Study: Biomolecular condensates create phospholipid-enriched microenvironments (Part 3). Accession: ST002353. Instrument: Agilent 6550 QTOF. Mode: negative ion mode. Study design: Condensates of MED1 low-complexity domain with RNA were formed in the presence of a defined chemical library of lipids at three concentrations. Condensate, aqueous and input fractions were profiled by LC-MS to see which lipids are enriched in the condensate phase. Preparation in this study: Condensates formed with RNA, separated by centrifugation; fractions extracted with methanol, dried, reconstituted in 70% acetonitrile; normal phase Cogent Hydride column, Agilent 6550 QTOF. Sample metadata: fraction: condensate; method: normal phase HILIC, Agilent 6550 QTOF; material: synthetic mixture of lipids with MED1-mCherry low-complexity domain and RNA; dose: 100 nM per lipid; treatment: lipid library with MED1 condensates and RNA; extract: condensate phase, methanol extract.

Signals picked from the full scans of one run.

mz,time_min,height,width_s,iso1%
1088.920,0.26,3.1e3,16,-
888.936,0.31,2.5e3,7,-
824.979,0.40,3.3e3,14,-
1215.981,0.48,3.4e3,25,-
1038.924,0.48,3.3e3,15,-
389.049,0.61,4.5e4,6,-
400.030,0.61,4.3e4,10,-
389.072,0.61,3.9e4,5,-
375.017,0.61,3.7e4,4,-
100.934,0.61,3.1e4,8,-
578.077,0.63,4.4e4,10,-
314.029,0.63,3.3e4,5,-
195.906,0.63,2.9e4,8,-
171.500,0.63,2.7e4,10,-
448.031,0.66,3.8e4,13,-
220.990,0.68,2.9e4,15,-
352.217,0.69,3.4e4,13,-
199.170,0.69,2.9e4,14,-
130.993,0.71,3.6e4,15,-
215.067,0.71,3.0e4,15,-
143.108,0.71,3.0e4,14,-
154.947,0.71,2.7e4,7,-
188.983,0.73,4.5e4,16,-
100.004,0.73,3.4e4,14,-
370.060,0.73,3.0e4,14,-
277.180,0.73,2.9e4,15,-
194.990,0.74,4.1e4,15,-
143.082,0.74,3.4e4,13,-
241.108,0.76,4.4e4,12,-
157.123,0.76,3.6e4,15,-
244.989,0.76,2.9e4,13,-
39.004,0.76,2.8e4,9,-
159.066,0.76,2.8e4,8,-
290.099,0.78,4.3e4,14,-
72.993,0.78,4.2e4,14,-
223.134,0.78,3.6e4,14,-
123.545,0.79,4.3e4,13,-
138.985,0.79,4.0e4,13,-
473.032,0.79,3.6e4,11,-
420.881,0.88,3.9e4,8,-
